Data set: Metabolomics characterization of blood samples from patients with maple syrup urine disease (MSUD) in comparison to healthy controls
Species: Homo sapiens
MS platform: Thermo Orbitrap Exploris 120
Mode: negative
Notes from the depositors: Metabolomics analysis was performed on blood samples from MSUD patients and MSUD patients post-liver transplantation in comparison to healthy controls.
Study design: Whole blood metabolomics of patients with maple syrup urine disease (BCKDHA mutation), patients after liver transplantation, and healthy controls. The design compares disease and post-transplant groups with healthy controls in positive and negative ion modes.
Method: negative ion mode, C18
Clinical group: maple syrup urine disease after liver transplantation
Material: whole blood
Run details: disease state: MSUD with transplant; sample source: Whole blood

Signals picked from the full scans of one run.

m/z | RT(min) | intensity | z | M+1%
443.916 | 0.59 | 2.6e5 | - | -
154.928 | 0.59 | 1.7e5 | - | -
266.835 | 0.59 | 1.2e5 | - | -
156.925 | 0.59 | 9.3e4 | - | -
74.962 | 0.59 | 8.6e4 | - | -
260.761 | 0.59 | 8.3e4 | - | -
290.861 | 0.59 | 7.9e4 | - | -
387.955 | 0.59 | 7.1e4 | - | -
203.030 | 0.59 | 6.1e4 | - | -
187.042 | 0.60 | 4.3e5 | - | -
215.073 | 0.60 | 2.2e5 | - | -
186.046 | 0.60 | 1.2e5 | - | -
419.988 | 0.60 | 9.8e4 | - | -
85.029 | 0.60 | 9.1e4 | - | -
408.044 | 0.60 | 8.1e4 | - | -
242.923 | 0.60 | 7.9e4 | - | -
566.020 | 0.60 | 7.4e4 | - | -
256.767 | 0.60 | 7.2e4 | - | -
73.029 | 0.60 | 6.2e4 | - | -
204.020 | 0.60 | 5.4e5 | - | -
276.077 | 0.60 | 2.4e5 | - | -
190.043 | 0.60 | 1.6e5 | - | -
156.988 | 0.60 | 1.5e5 | - | -
392.937 | 0.60 | 1.2e5 | - | -
260.981 | 0.60 | 1.1e5 | - | -
362.109 | 0.60 | 8.6e4 | - | -
422.970 | 0.60 | 7.9e4 | - | -
326.041 | 0.60 | 7.7e4 | - | -
134.047 | 0.60 | 7.1e4 | - | -
168.078 | 0.60 | 6.4e4 | - | -
188.046 | 0.60 | 4.9e5 | - | -
295.103 | 0.60 | 2.9e5 | - | -
230.062 | 0.60 | 1.1e5 | - | -
122.023 | 0.60 | 6.3e4 | - | -
206.017 | 0.61 | 1.5e5 | - | -
294.094 | 0.61 | 1.3e5 | - | -
146.035 | 0.61 | 1.1e5 | - | -
278.986 | 0.61 | 1.0e5 | - | -
277.033 | 0.61 | 9.9e4 | - | -
450.896 | 0.61 | 7.6e4 | - | -
213.017 | 0.61 | 7.6e4 | - | -
392.071 | 0.61 | 7.6e4 | - | -
352.919 | 0.61 | 1.1e5 | - | -
414.956 | 0.61 | 7.1e4 | - | -
113.024 | 0.62 | 4.6e5 | - | -
115.921 | 0.62 | 1.2e5 | - | -
376.963 | 0.62 | 1.1e5 | - | -
156.995 | 0.62 | 1.2e5 | - | -
121.016 | 0.62 | 1.1e5 | - | -
278.929 | 0.62 | 9.5e4 | - | -
212.929 | 0.62 | 8.0e4 | - | -
431.928 | 0.62 | 6.6e4 | - | -
186.887 | 0.63 | 8.3e4 | - | -
99.006 | 0.64 | 3.1e5 | - | -
189.882 | 0.64 | 7.7e4 | - | -
163.840 | 0.64 | 7.0e4 | - | -
113.024 | 0.64 | 4.0e5 | - | -
366.109 | 0.64 | 3.2e5 | - | -
210.931 | 0.64 | 3.1e5 | - | -
317.977 | 0.64 | 2.5e5 | - | -
333.951 | 0.64 | 1.9e5 | - | -
316.979 | 0.64 | 1.6e5 | - | -
213.926 | 0.64 | 1.5e5 | - | -
415.954 | 0.64 | 1.1e5 | - | -
211.929 | 0.65 | 3.8e5 | - | -
332.953 | 0.65 | 1.6e5 | - | -
187.885 | 0.65 | 1.1e5 | - | -
293.932 | 0.65 | 6.5e4 | - | -
68.002 | 0.65 | 6.3e4 | - | -
212.927 | 0.65 | 8.1e4 | - | -
318.974 | 0.65 | 7.2e4 | - | -
177.968 | 0.65 | 4.5e5 | - | -
166.994 | 0.65 | 1.7e5 | - | -
129.056 | 0.65 | 9.6e4 | - | -
157.901 | 0.66 | 3.0e5 | - | -
187.098 | 0.66 | 2.1e5 | - | -
143.071 | 0.66 | 1.3e5 | - | -
262.070 | 0.66 | 1.2e5 | - | -
420.145 | 0.66 | 1.1e5 | - | -
136.035 | 0.66 | 8.0e4 | - | -
175.953 | 0.66 | 6.0e4 | - | -
259.130 | 0.66 | 5.9e4 | - | -
136.892 | 0.66 | 5.7e5 | - | -
138.056 | 0.66 | 3.4e5 | 1 | 8
373.209 | 0.66 | 3.1e5 | 1 | 21
148.044 | 0.66 | 2.8e5 | - | -
181.051 | 0.66 | 2.7e5 | - | -
117.929 | 0.66 | 2.1e5 | - | -
182.046 | 0.66 | 6.6e4 | - | -
177.023 | 0.66 | 6.2e4 | - | -
278.981 | 0.67 | 3.2e5 | - | -
190.054 | 0.67 | 2.6e5 | - | -
310.050 | 0.67 | 1.3e5 | - | -
71.050 | 0.67 | 7.6e4 | - | -
78.919 | 0.67 | 6.9e5 | - | -
281.971 | 0.67 | 1.1e5 | - | -
121.030 | 0.67 | 6.4e4 | - | -
115.040 | 0.68 | 7.1e5 | - | -
164.072 | 0.68 | 5.8e5 | 1 | 10
120.032 | 0.68 | 3.6e5 | - | -
308.045 | 0.68 | 9.0e4 | - | -
142.925 | 0.68 | 8.6e4 | - | -
359.125 | 0.68 | 8.6e4 | - | -
230.013 | 0.68 | 8.3e4 | - | -
293.032 | 0.68 | 8.2e4 | - | -
242.977 | 0.68 | 8.0e4 | - | -
131.071 | 0.68 | 6.5e4 | - | -
418.129 | 0.68 | 6.5e4 | - | -
186.023 | 0.68 | 6.4e4 | - | -
161.987 | 0.69 | 6.8e5 | - | -
136.892 | 0.69 | 5.9e5 | - | -
159.939 | 0.69 | 4.9e5 | - | -
190.054 | 0.69 | 3.8e5 | 1 | 6
307.047 | 0.69 | 2.8e5 | 1 | 13
135.895 | 0.69 | 2.1e5 | 1 | 7
161.936 | 0.69 | 2.0e5 | 1 | 15
306.049 | 0.69 | 1.7e5 | - | -
235.980 | 0.69 | 1.5e5 | - | -
118.927 | 0.69 | 1.0e5 | - | -
272.099 | 0.69 | 9.6e4 | - | -
203.050 | 0.69 | 9.4e4 | - | -
176.970 | 0.69 | 8.7e4 | - | -
289.980 | 0.69 | 6.8e4 | - | -
164.072 | 0.69 | 5.6e5 | - | -
238.913 | 0.69 | 2.6e5 | - | -
194.906 | 0.69 | 1.4e5 | - | -
200.859 | 0.69 | 8.9e4 | - | -
237.916 | 0.69 | 7.4e4 | - | -
132.900 | 0.69 | 9.6e4 | - | -
145.027 | 0.69 | 7.2e4 | - | -
100.934 | 0.70 | 3.8e5 | - | -
187.010 | 0.70 | 3.8e5 | - | -
174.955 | 0.71 | 2.4e5 | - | -
89.024 | 0.72 | 4.9e5 | - | -
166.994 | 0.72 | 1.6e5 | - | -
114.934 | 0.73 | 2.4e5 | - | -
118.927 | 0.73 | 1.2e5 | - | -
117.929 | 0.73 | 4.8e5 | - | -
78.919 | 0.74 | 7.2e5 | - | -
120.032 | 0.74 | 3.8e5 | - | -
217.854 | 0.75 | 2.5e5 | - | -
191.984 | 0.75 | 1.0e5 | - | -
235.966 | 0.75 | 6.4e4 | - | -
235.967 | 0.75 | 5.9e4 | - | -
214.859 | 0.76 | 1.1e5 | - | -
142.975 | 0.76 | 8.2e4 | - | -
221.958 | 0.76 | 6.8e5 | - | -
93.021 | 0.77 | 2.1e5 | - | -
100.934 | 0.77 | 2.6e5 | - | -
89.024 | 0.78 | 4.2e5 | - | -
166.994 | 0.78 | 1.5e5 | - | -
66.010 | 0.79 | 1.8e5 | - | -
158.940 | 0.80 | 6.7e5 | - | -
134.895 | 0.80 | 6.0e5 | - | -
136.892 | 0.80 | 1.9e5 | - | -
78.919 | 0.80 | 7.3e5 | - | -
127.001 | 0.80 | 2.1e5 | - | -
158.939 | 0.81 | 6.6e5 | - | -
93.021 | 0.81 | 2.1e5 | - | -
66.010 | 0.81 | 1.6e5 | - | -
100.934 | 0.81 | 3.0e5 | - | -
174.955 | 0.81 | 2.5e5 | - | -
147.959 | 0.81 | 1.7e5 | - | -
120.032 | 0.83 | 4.0e5 | - | -
160.038 | 0.83 | 2.3e5 | - | -
147.959 | 0.83 | 1.7e5 | - | -
176.950 | 0.83 | 1.1e5 | - | -
158.939 | 0.84 | 6.0e5 | - | -
211.929 | 0.86 | 9.1e4 | - | -
117.929 | 0.88 | 3.7e5 | - | -
66.010 | 0.88 | 1.7e5 | - | -
180.067 | 0.90 | 1.6e5 | - | -
221.958 | 0.90 | 7.3e5 | - | -
117.929 | 0.91 | 3.7e5 | - | -
130.087 | 0.92 | 5.4e5 | - | -
120.032 | 0.92 | 3.6e5 | - | -
118.927 | 0.92 | 1.2e5 | - | -
159.939 | 0.93 | 4.0e5 | - | -
134.895 | 0.93 | 3.8e5 | - | -
180.067 | 0.93 | 3.7e5 | 1 | 11
144.923 | 0.93 | 9.5e4 | - | -
147.959 | 0.93 | 1.8e5 | - | -
66.010 | 0.93 | 1.7e5 | - | -
235.981 | 0.93 | 6.0e4 | - | -
221.958 | 0.94 | 7.7e5 | - | -
78.919 | 0.94 | 7.3e5 | - | -
141.017 | 0.94 | 7.6e5 | - | -
135.031 | 0.94 | 1.9e5 | 1 | 8
89.024 | 0.95 | 4.0e5 | - | -
115.040 | 0.95 | 8.6e4 | - | -
100.934 | 0.96 | 3.8e5 | - | -
158.939 | 0.97 | 7.4e5 | 1 | 3
117.929 | 0.99 | 3.8e5 | - | -
306.049 | 0.99 | 6.1e4 | - | -
134.895 | 1.00 | 3.2e5 | - | -
66.010 | 1.00 | 1.7e5 | - | -
78.919 | 1.00 | 7.3e5 | - | -
89.024 | 1.01 | 3.6e5 | - | -
174.955 | 1.01 | 2.7e5 | - | -
114.934 | 1.01 | 1.7e5 | - | -
211.929 | 1.01 | 6.5e4 | - | -
176.950 | 1.02 | 1.1e5 | - | -
89.024 | 1.03 | 3.7e5 | - | -
127.001 | 1.03 | 1.9e5 | - | -
118.927 | 1.03 | 1.0e5 | - | -
134.895 | 1.04 | 2.9e5 | - | -
120.032 | 1.04 | 3.8e5 | - | -
78.919 | 1.05 | 7.2e5 | - | -
134.035 | 1.07 | 1.1e5 | - | -
120.032 | 1.07 | 3.6e5 | - | -
115.040 | 1.08 | 9.4e4 | - | -
78.919 | 1.08 | 7.1e5 | - | -
120.032 | 1.09 | 3.8e5 | - | -
117.929 | 1.09 | 3.5e5 | - | -
147.959 | 1.09 | 1.8e5 | - | -
130.965 | 1.09 | 7.9e4 | - | -
174.955 | 1.10 | 2.6e5 | - | -
161.046 | 1.10 | 1.3e5 | - | -
235.978 | 1.11 | 3.2e5 | - | -
166.994 | 1.11 | 1.6e5 | - | -
145.027 | 1.11 | 7.3e4 | - | -
78.919 | 1.13 | 7.4e5 | - | -
89.024 | 1.13 | 3.6e5 | - | -
134.895 | 1.13 | 2.4e5 | - | -
174.955 | 1.14 | 2.8e5 | - | -
237.978 | 1.14 | 8.8e4 | - | -
127.001 | 1.14 | 1.9e5 | - | -
147.959 | 1.14 | 1.7e5 | - | -
235.966 | 1.14 | 6.4e4 | - | -
115.040 | 1.15 | 9.5e4 | - | -
235.982 | 1.15 | 6.1e4 | - | -
147.959 | 1.16 | 1.7e5 | - | -
80.917 | 1.17 | 7.6e5 | - | -
158.939 | 1.17 | 6.5e5 | - | -
120.032 | 1.18 | 3.6e5 | - | -
371.920 | 1.18 | 6.7e4 | - | -
89.024 | 1.19 | 3.6e5 | - | -
80.917 | 1.19 | 7.5e5 | - | -
117.929 | 1.19 | 3.4e5 | - | -
127.001 | 1.20 | 2.0e5 | - | -
220.960 | 1.20 | 3.3e5 | - | -
191.984 | 1.21 | 9.8e4 | - | -
232.869 | 1.21 | 8.4e4 | - | -
80.917 | 1.22 | 7.3e5 | - | -
75.009 | 1.22 | 1.1e5 | - | -
78.919 | 1.23 | 7.1e5 | - | -
237.971 | 1.23 | 9.1e4 | - | -
89.024 | 1.24 | 3.7e5 | - | -
129.056 | 1.24 | 9.0e4 | - | -
117.929 | 1.24 | 3.4e5 | - | -
370.923 | 1.24 | 1.9e5 | - | -
147.959 | 1.24 | 1.7e5 | - | -
411.936 | 1.24 | 1.6e5 | - | -
176.970 | 1.24 | 1.5e5 | - | -
238.969 | 1.25 | 3.2e5 | - | -
174.955 | 1.25 | 2.7e5 | - | -
120.032 | 1.26 | 3.8e5 | - | -
237.975 | 1.27 | 1.3e5 | - | -
80.917 | 1.27 | 7.2e5 | - | -
160.936 | 1.28 | 7.5e5 | - | -
158.939 | 1.28 | 6.9e5 | - | -
134.895 | 1.28 | 1.9e5 | - | -
412.933 | 1.28 | 1.1e5 | - | -
145.965 | 1.29 | 6.1e4 | - | -
217.003 | 1.29 | 4.3e5 | - | -
147.959 | 1.30 | 1.7e5 | - | -
117.929 | 1.31 | 3.4e5 | - | -
134.895 | 1.31 | 1.6e5 | - | -
118.927 | 1.31 | 9.7e4 | - | -
174.955 | 1.31 | 2.8e5 | - | -
80.917 | 1.32 | 7.3e5 | - | -
147.959 | 1.32 | 1.7e5 | - | -
235.967 | 1.32 | 6.1e4 | - | -
134.895 | 1.33 | 1.7e5 | - | -
158.939 | 1.33 | 6.9e5 | - | -
134.895 | 1.34 | 1.9e5 | - | -
127.001 | 1.34 | 1.9e5 | - | -
369.925 | 1.34 | 1.7e5 | - | -
117.929 | 1.35 | 3.7e5 | - | -
147.959 | 1.35 | 1.9e5 | - | -
120.032 | 1.36 | 3.9e5 | - | -
174.955 | 1.36 | 2.8e5 | - | -
80.917 | 1.36 | 7.3e5 | - | -
78.919 | 1.36 | 7.2e5 | - | -
114.934 | 1.36 | 1.6e5 | - | -
207.942 | 1.37 | 6.0e4 | - | -
235.966 | 1.37 | 5.9e4 | - | -
174.955 | 1.37 | 2.8e5 | - | -
176.950 | 1.37 | 1.2e5 | - | -
233.867 | 1.37 | 1.2e5 | - | -
312.823 | 1.38 | 7.0e4 | - | -
217.003 | 1.39 | 4.3e5 | - | -
166.994 | 1.39 | 1.4e5 | - | -
120.032 | 1.40 | 3.8e5 | - | -
114.934 | 1.40 | 1.5e5 | - | -
89.024 | 1.40 | 3.6e5 | - | -
356.907 | 1.40 | 9.1e4 | - | -
159.939 | 1.41 | 2.9e5 | - | -
134.895 | 1.41 | 1.6e5 | - | -
240.968 | 1.41 | 8.3e4 | - | -
413.931 | 1.41 | 6.5e4 | - | -
176.950 | 1.42 | 1.0e5 | - | -
145.965 | 1.42 | 6.0e4 | - | -
160.038 | 1.43 | 2.1e5 | - | -
147.959 | 1.43 | 1.9e5 | - | -
235.966 | 1.44 | 6.5e4 | - | -
120.032 | 1.44 | 3.6e5 | - | -
78.919 | 1.45 | 6.9e5 | - | -
235.966 | 1.46 | 6.2e4 | - | -
89.024 | 1.46 | 3.7e5 | - | -
127.001 | 1.46 | 1.9e5 | - | -
161.936 | 1.47 | 2.7e5 | - | -
78.919 | 1.47 | 7.5e5 | - | -
120.032 | 1.49 | 4.1e5 | - | -
117.929 | 1.49 | 3.0e5 | - | -
89.024 | 1.50 | 3.0e5 | - | -
142.925 | 1.50 | 2.0e5 | - | -
162.931 | 1.50 | 1.5e5 | - | -
129.056 | 1.50 | 1.2e5 | - | -
235.966 | 1.51 | 6.5e4 | - | -
220.960 | 1.51 | 3.5e5 | - | -
127.001 | 1.51 | 1.9e5 | - | -
147.959 | 1.51 | 1.8e5 | - | -
78.919 | 1.52 | 7.6e5 | - | -
236.977 | 1.52 | 4.6e5 | - | -
355.909 | 1.52 | 7.5e4 | - | -
410.938 | 1.54 | 8.1e4 | - | -
161.987 | 1.54 | 1.7e5 | - | -
222.956 | 1.54 | 1.5e5 | - | -
117.929 | 1.55 | 2.7e5 | - | -
127.001 | 1.55 | 2.1e5 | 1 | 6
176.950 | 1.55 | 1.3e5 | - | -
147.959 | 1.55 | 1.8e5 | - | -
162.931 | 1.55 | 1.8e5 | - | -
514.713 | 1.55 | 6.3e4 | 2 | 38
217.003 | 1.55 | 5.8e5 | 1 | 7
162.934 | 1.55 | 2.4e5 | - | -
202.987 | 1.55 | 1.4e5 | 1 | 8
162.940 | 1.56 | 1.2e5 | - | -
397.920 | 1.56 | 8.3e4 | - | -
174.951 | 1.57 | 1.8e5 | - | -
235.966 | 1.57 | 7.8e4 | - | -
161.987 | 1.58 | 5.8e5 | 1 | 5
129.056 | 1.58 | 5.4e5 | - | -
137.036 | 1.58 | 7.8e4 | - | -
267.074 | 1.58 | 4.7e5 | 1 | 12
373.209 | 1.58 | 1.8e5 | 1 | 18
672.285 | 1.58 | 1.8e5 | 2 | 58
162.940 | 1.58 | 1.3e5 | - | -
715.801 | 1.59 | 5.4e5 | 2 | 71
138.056 | 1.59 | 2.4e5 | - | -
131.071 | 1.59 | 2.3e5 | - | -
420.145 | 1.59 | 1.4e5 | - | -
172.991 | 1.59 | 9.2e4 | - | -
160.931 | 1.59 | 7.4e4 | - | -
281.971 | 1.59 | 7.2e4 | - | -
190.054 | 1.60 | 3.9e5 | - | -
203.050 | 1.60 | 2.5e5 | - | -
435.697 | 1.60 | 8.8e4 | - | -
131.071 | 1.60 | 3.8e5 | 1 | 7
170.082 | 1.60 | 8.3e4 | - | -
187.098 | 1.61 | 3.2e5 | - | -
310.050 | 1.61 | 1.6e5 | - | -
418.129 | 1.61 | 1.4e5 | 1 | 19
392.150 | 1.61 | 9.4e4 | - | -
442.002 | 1.61 | 8.6e4 | - | -
390.134 | 1.61 | 7.2e4 | - | -
373.046 | 1.61 | 7.1e4 | - | -
670.329 | 1.61 | 6.3e4 | 2 | 67
147.045 | 1.61 | 5.5e5 | 1 | 8
639.821 | 1.61 | 1.0e5 | 2 | 70
443.125 | 1.61 | 1.0e5 | - | -
327.016 | 1.61 | 9.8e4 | - | -
188.002 | 1.61 | 9.3e4 | - | -
641.819 | 1.61 | 8.1e4 | 2 | 90
238.913 | 1.62 | 3.1e5 | - | -
341.031 | 1.62 | 2.9e5 | 1 | 17
340.034 | 1.62 | 1.7e5 | - | -
426.190 | 1.62 | 1.0e5 | - | -
497.176 | 1.62 | 9.2e4 | 2 | 63
435.688 | 1.62 | 9.1e4 | - | -
446.089 | 1.62 | 8.5e4 | - | -
246.075 | 1.62 | 8.4e4 | - | -
237.916 | 1.62 | 8.0e4 | - | -
342.029 | 1.62 | 7.0e4 | - | -
418.147 | 1.62 | 6.1e4 | - | -
295.028 | 1.62 | 3.9e5 | 1 | 17
199.098 | 1.62 | 1.3e5 | - | -
185.082 | 1.62 | 1.3e5 | - | -
617.734 | 1.62 | 8.7e4 | 2 | 88
158.082 | 1.62 | 6.9e4 | - | -
208.062 | 1.63 | 4.9e5 | 1 | 14
459.050 | 1.63 | 3.8e5 | 1 | 22
204.981 | 1.63 | 1.5e5 | - | -
532.197 | 1.63 | 8.6e4 | - | -
215.093 | 1.63 | 7.8e4 | - | -
469.181 | 1.63 | 6.8e4 | - | -
857.038 | 1.63 | 6.5e4 | - | -
340.117 | 1.63 | 1.6e5 | - | -
199.007 | 1.63 | 1.3e5 | - | -
